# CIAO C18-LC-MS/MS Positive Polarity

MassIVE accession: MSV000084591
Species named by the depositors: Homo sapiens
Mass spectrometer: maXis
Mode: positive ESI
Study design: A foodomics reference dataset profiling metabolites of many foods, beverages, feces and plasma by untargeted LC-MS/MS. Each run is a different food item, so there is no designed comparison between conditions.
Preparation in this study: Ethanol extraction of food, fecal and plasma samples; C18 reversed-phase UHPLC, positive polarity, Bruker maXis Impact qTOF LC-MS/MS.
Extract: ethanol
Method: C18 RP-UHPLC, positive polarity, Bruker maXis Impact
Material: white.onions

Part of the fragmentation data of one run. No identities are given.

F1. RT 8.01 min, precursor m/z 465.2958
strong (>30%): 339.2902
medium (5-30%): 83.0866 95.0853 98.9852 107.0863 115.0747 121.1020 123.0435 137.0579 155.0117 183.0406 209.0764 221.1159 340.2939 463.3080
weak (<5%): 109.1021 135.1212 179.0683 193.0839 237.1114 249.1080 265.1047

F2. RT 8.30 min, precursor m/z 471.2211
strong (>30%): 251.0465 307.1099 363.1726
medium (5-30%): 123.0421 123.0795 163.0753 179.0663 181.0854 193.0851 197.0785 209.0778 211.0915 221.1155 223.0911 237.1106 251.1192 265.1069 267.1233 281.1357 283.1117 341.1498 419.2287

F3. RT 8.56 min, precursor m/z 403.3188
strong (>30%): 403.3158
medium (5-30%): 99.0437 109.0648 123.0417 123.0794 137.0958 169.0843 179.0678 193.0828 197.0852 211.0962 235.1338 255.1189 401.3052
weak (<5%): 171.1410

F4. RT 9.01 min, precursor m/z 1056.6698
strong (>30%): 552.4996 553.5021 570.5098 571.5143
medium (5-30%): 262.2531 280.2643 534.4877 554.5071 572.5138
weak (<5%): 123.0394 193.0827 237.1138 253.0993 263.2356 272.2536 298.2730 311.1444 344.2807 427.1870 516.4804 535.4849 622.0349

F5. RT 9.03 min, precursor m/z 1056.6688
strong (>30%): 552.5005 553.5021 570.5101 571.5135
medium (5-30%): 262.2523 280.2649 298.2726 534.4877 535.4937 572.5168
weak (<5%): 123.0414 137.0548 181.0870 211.0956 239.1281 253.1378 263.2433 267.1205 272.2602 314.2659 554.5069 721.4728

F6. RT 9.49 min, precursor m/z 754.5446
strong (>30%): 754.5445
medium (5-30%): 184.0730
weak (<5%): 123.0405 137.0570 163.0729 179.0675 181.0806 193.0835 197.0789 209.0781 223.0945 235.1308 237.1108 283.1163 295.1454 311.1455 323.1459 341.1582 359.1602 381.1835 397.1799 419.1877

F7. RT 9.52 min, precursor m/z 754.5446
strong (>30%): 754.5442
medium (5-30%): 184.0731
weak (<5%): 123.0414 137.0574 181.0849 195.0996 197.0783 209.0781 237.1116 251.1260 255.1177 267.1218 277.1409 293.1387 311.1475 323.1471 329.1568 341.1596 345.1553 369.1905 397.1809 500.3211

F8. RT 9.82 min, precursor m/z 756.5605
strong (>30%): 756.5604
medium (5-30%): 184.0734 753.5325
weak (<5%): 123.0414 137.0581 163.0732 181.0845 195.0982 197.0768 209.0771 267.1212 271.1153 295.1525 323.1472 337.1629 381.1874 385.1882 409.1892 576.5012 577.4969 752.5300 754.5344

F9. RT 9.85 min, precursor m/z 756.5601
strong (>30%): 184.0735 756.5599
medium (5-30%): 123.0412 753.5328 754.5343
weak (<5%): 137.0575 179.0672 179.1055 185.0753 193.0839 197.0801 209.0791 223.0932 237.1080 267.1255 311.1446 341.1606 367.1706 381.1882 397.1800 576.5011 752.5278

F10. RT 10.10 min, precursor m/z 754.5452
strong (>30%): 754.5447
medium (5-30%): 184.0726
weak (<5%): 123.0418 137.0567 179.0670 181.0825 195.0970 197.0793 207.0969 209.0767 211.0915 237.1096 251.1236 293.1370 311.1465 323.1456 351.1801 365.1627 381.1887 385.1782 397.1842 574.4840

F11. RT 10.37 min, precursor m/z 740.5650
strong (>30%): 740.5648
medium (5-30%): 262.2535 299.0614
weak (<5%): 123.0408 137.0571 181.0849 193.0824 197.0778 209.0779 237.1111 239.0942 281.0511 295.1532 300.0646 341.0145 359.0262 381.1879 385.1858 397.1817 415.0364 544.5071 597.4951

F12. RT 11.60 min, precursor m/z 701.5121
strong (>30%): 575.5037 576.5055
medium (5-30%): 109.1015 123.0404 137.0569 183.0417 197.0774 209.0780 237.1100 239.2357 263.2374 313.2731 577.5144 699.5777
weak (<5%): 95.0856 123.1168 137.1310 181.0834 267.1199 295.1500 329.1559 341.1551

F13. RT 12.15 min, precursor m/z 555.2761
strong (>30%): 123.0420 137.0561 181.0842 193.0822 195.0992 197.0789 209.0788 223.0949 237.1091 251.1250 267.1198 295.1135 295.1518 307.1514 311.1469
medium (5-30%): 177.0895 211.0928 235.1293 253.1045 277.1397 279.1211 309.1643

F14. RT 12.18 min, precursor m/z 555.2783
strong (>30%): 123.0418 137.0572 181.0830 193.0821 195.1008 197.0782 209.0797 223.0959 235.1282 237.1113 251.1233 267.1176 295.1160 295.1533 297.1312 311.1456 553.2816
medium (5-30%): 123.0791 163.0724 179.0674 179.1064 255.1170

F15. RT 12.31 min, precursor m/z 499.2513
strong (>30%): 123.0416 137.0568 181.0836 195.0992 197.0791 209.0780 223.0926 235.1297 237.1093 251.1254 253.1065 255.1196 295.1518
medium (5-30%): 165.0511 177.0876 179.0676 193.0834 211.0949 221.1157 267.1182 497.2668 499.2519

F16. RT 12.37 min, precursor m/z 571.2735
strong (>30%): 123.0409 137.0561 179.0676 181.0826 193.0822 195.0984 197.0783 209.0772 223.0950 237.1091 253.1057 267.1212 295.1511 329.1563
medium (5-30%): 211.0955 251.1261 255.1203 295.1137 311.1431 323.1461 327.1396 569.3073

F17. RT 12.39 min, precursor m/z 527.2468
strong (>30%): 123.0410 137.0572 179.0674 181.0832 193.0827 197.0780 209.0782 223.0958 237.1097 267.1188 283.1140 295.1508
medium (5-30%): 177.0874 195.0976 207.0970 221.1155 235.1295 251.1251 265.1040 271.1175 295.1155 525.3032

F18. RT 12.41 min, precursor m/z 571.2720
strong (>30%): 123.0416 137.0564 181.0839 193.0830 195.0983 197.0768 209.0774 221.1138 223.0929 237.1077 251.0867 251.1272 253.1032 295.1141 295.1518 311.1450 323.1468 329.1553 569.2917
medium (5-30%): 121.0616 179.0668 235.1294

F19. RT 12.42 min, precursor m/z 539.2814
strong (>30%): 123.0417 177.0872 179.0680 181.0825 193.0826 195.0988 197.0770 209.0781 235.1279 237.1094 239.0889 251.1254 253.1033 267.1210 282.2792 293.1335 295.1172 295.1501 537.2576 537.3038 539.2886
medium (5-30%): 221.1142

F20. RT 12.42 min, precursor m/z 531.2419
strong (>30%): 123.0412 137.0573 179.0680 181.0828 193.0846 195.0987 197.0779 209.0781 237.1088 529.4235
medium (5-30%): 165.0526 211.0931 223.0936 251.1246 253.1032 255.1208 271.1138 283.1144 295.1519 311.1469 329.1582 529.2592

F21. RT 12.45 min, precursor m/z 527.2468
strong (>30%): 123.0418 137.0558 179.0691 181.0835 193.0831 195.0983 197.0770 209.0782 223.0905 237.1107 251.1246 267.1198 283.1150 295.1515 525.2995
medium (5-30%): 121.0616 211.0936 221.1146 253.1035 281.1362 311.1503 325.1643

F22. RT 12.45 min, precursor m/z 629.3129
strong (>30%): 123.0411 137.0578 181.0846 197.0790 209.0784 211.0931 237.1092 251.1241 253.1034 255.1178 295.1535 311.1449 323.1487 327.1435 329.1575 341.1582 357.1505
medium (5-30%): 183.0639 195.0976 307.1503 309.1331 351.1768

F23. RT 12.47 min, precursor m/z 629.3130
strong (>30%): 123.0407 137.0573 181.0834 193.0818 195.0999 197.0784 209.0784 211.0932 237.1092 251.1259 253.1047 255.1221 267.1205 295.1518 311.1460 323.1481 325.1623 327.1413 329.1555 341.1546 357.1527
medium (5-30%): 385.1831

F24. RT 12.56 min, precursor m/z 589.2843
strong (>30%): 123.0413 137.0569 181.0836 195.0989 197.0782 209.0773 211.0944 237.1096 251.1276 253.1039 255.1203 311.1470 329.1571 587.5449
medium (5-30%): 177.0906 193.0825 267.1203 271.1167 283.1189 327.1425 357.1520 587.4957

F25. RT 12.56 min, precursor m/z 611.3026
strong (>30%): 123.0411 137.0573 179.0682 181.0827 193.0835 195.0994 197.0776 209.0783 235.1310 237.1102 251.1252 253.1045 255.1211 279.1181 293.1362 295.1499 311.1449 323.1463 325.1616 341.1567 609.3347 611.3018

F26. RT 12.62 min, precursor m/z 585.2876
strong (>30%): 123.0418 137.0564 181.0842 193.0826 195.0989 197.0775 209.0797 223.0964 237.1092 251.1225 253.1041 255.1196 267.1201 283.1167 295.1137 295.1560 311.1452 323.1489 325.1605 327.1395 329.1574 585.2932

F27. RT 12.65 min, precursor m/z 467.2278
strong (>30%): 123.0416 177.0890 179.0666 181.0844 193.0836 209.0791 223.0944 235.1313 237.1105 239.0878 267.1214 465.2327 467.2292
medium (5-30%): 121.0619 137.0555 153.0520 163.0716 179.1051 195.0974 251.1280 265.1040 307.1505

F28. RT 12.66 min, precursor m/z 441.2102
strong (>30%): 123.0409 137.0563 179.0684 181.0844 193.0835 195.0985 197.0784 209.0770 235.1305 237.1109 251.1252
medium (5-30%): 121.0627 165.0519 177.0892 179.1017 223.0934 253.1036 255.1199 283.1160 295.1509 311.1464 439.2310

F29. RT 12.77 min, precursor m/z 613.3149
strong (>30%): 123.0411 137.0571 181.0841 193.0827 195.0994 197.0790 209.0792 223.0933 237.1101 253.1057 277.1407 295.1539 311.1479 323.1461 325.1637 327.1422 329.1571 341.1593 353.1565
medium (5-30%): 251.1261 295.1157 351.1820

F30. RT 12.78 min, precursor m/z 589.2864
strong (>30%): 123.0417 587.5489
medium (5-30%): 137.0571 165.0525 179.0671 181.0826 193.0826 195.0979 197.0768 209.0779 211.0942 223.0936 237.1097 251.1246 253.1050 255.1198 283.1147 309.1301 311.1469 329.1558 587.3053 587.4750

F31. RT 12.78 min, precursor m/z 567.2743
strong (>30%): 123.0415 137.0573 179.0677 181.0841 193.0835 197.0790 209.0767 223.0930 237.1107 282.2815 295.1141 295.1483 310.3091 311.1465 323.1480
medium (5-30%): 177.0904 195.0989 251.1241 253.1057 265.1047 279.1184 307.1502

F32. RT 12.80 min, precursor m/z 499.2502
strong (>30%): 123.0417 137.0560 179.0677 181.0825 193.0830 195.0997 197.0774 209.0777 223.0935 235.1304 237.1094 253.1047 255.1210 267.1211 295.1516 499.2544
medium (5-30%): 121.0617 177.0887 211.0925 221.1138 251.1250 311.1468

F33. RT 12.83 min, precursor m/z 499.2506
strong (>30%): 123.0415 137.0570 179.0678 181.0843 193.0833 197.0775 209.0789 237.1087
medium (5-30%): 165.0523 177.0881 179.1053 195.0999 223.0934 235.1303 251.1258 253.1041 255.1199 267.1175 283.1161 295.1517 309.1677 499.2467

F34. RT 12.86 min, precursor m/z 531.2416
strong (>30%): 123.0407 137.0576 181.0843 193.0823 195.0995 197.0782 209.0778 211.0918 267.1199 271.1137 529.4573
medium (5-30%): 121.0623 165.0516 179.0678 223.0926 237.1093 251.1239 253.1036 255.1221 283.1142 295.1493 529.3824

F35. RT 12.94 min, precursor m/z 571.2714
strong (>30%): 123.0411 137.0575 181.0838 193.0833 195.0988 197.0778 209.0770 223.0929 237.1088 255.1182 267.1200 295.1149 311.1449 325.1598 329.1566
medium (5-30%): 179.0665 251.1244 253.1042 283.1137 295.1490 569.2931 571.2739

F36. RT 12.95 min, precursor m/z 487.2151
strong (>30%): 123.0420 137.0561 181.0827 193.0826 197.0790 209.0781 223.0939 237.1081 253.1027
medium (5-30%): 121.0616 163.0733 165.0515 179.0672 210.0841 211.0941 267.1211 281.1374 283.1154 297.1293 341.1561 357.1504 485.2345

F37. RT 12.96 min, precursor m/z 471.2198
strong (>30%): 123.0409 181.0836 193.0831 197.0787 209.0776 223.0931 237.1107 251.1258 267.1209
medium (5-30%): 137.0575 165.0515 179.0687 179.1022 195.0982 207.0992 211.0952 221.1135 238.1143 265.1029 281.1373 283.1137 469.2424

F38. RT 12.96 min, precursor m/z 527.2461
strong (>30%): 123.0419 137.0582 181.0825 193.0822 195.0980 197.0784 209.0788 223.0922 237.1100 253.1042 267.1191 283.1151 295.1493
medium (5-30%): 179.0689 207.0982 221.1128 235.1285 251.1254 269.1328 271.1154 281.1362 325.1612

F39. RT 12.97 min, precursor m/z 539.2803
strong (>30%): 123.0412 137.0565 181.0834 193.0835 195.0992 209.0778 221.1127 223.0930 235.1307 237.1095 251.1262 279.1216 295.1170 295.1503 311.1462 537.2584
medium (5-30%): 163.0715 177.0874 253.1049 277.1407 323.1469 539.2795

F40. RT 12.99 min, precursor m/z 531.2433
strong (>30%): 123.0408 137.0570 181.0839 197.0778 209.0777 237.1102
medium (5-30%): 165.0522 179.0682 193.0843 207.0970 211.0938 217.1033 223.0923 251.1259 253.1034 255.1199 267.1203 271.1136 283.1160 311.1460 529.2661 529.4178

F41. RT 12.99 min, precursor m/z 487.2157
strong (>30%): 123.0417 137.0562 181.0842 195.0992 197.0782 209.0772 223.0941
medium (5-30%): 165.0503 179.0672 179.1038 193.0821 205.0826 207.0999 210.0804 211.0933 237.1091 265.1044 267.1188 271.1185 283.1148 295.1491 485.2658

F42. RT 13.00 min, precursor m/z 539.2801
strong (>30%): 123.0412 137.0567 179.0671 181.0838 193.0817 195.0989 197.0762 209.0765 223.0936 235.1296 237.1086 251.1263 267.1201 279.1177 282.2829 283.1127 293.1362 293.1735 295.1151 295.1475 323.1474 539.2766

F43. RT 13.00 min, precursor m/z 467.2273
strong (>30%): 123.0408 137.0556 177.0875 179.0677 181.0815 193.0840 195.0981 209.0783 223.0958 237.1094 251.1277 267.1225 277.1413 295.1513 465.2365
medium (5-30%): 163.0728 197.0781 235.1300 279.1214 279.1540 293.1343 335.1826

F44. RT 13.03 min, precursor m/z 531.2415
strong (>30%): 123.0419 137.0563 197.0781 209.0780 211.0944 237.1095 255.1206 271.1147
medium (5-30%): 165.0516 179.0685 181.0823 193.0842 195.0996 251.0897 253.1033 267.1204 269.1358 283.1150 295.1539 341.1575 529.4210 529.4593

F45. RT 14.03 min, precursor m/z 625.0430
strong (>30%): 622.0344
medium (5-30%): 540.0109 623.0380
weak (<5%): 331.9553 393.9741 413.9795 415.9757 455.9911 475.9978 477.9933 541.0128 558.0222
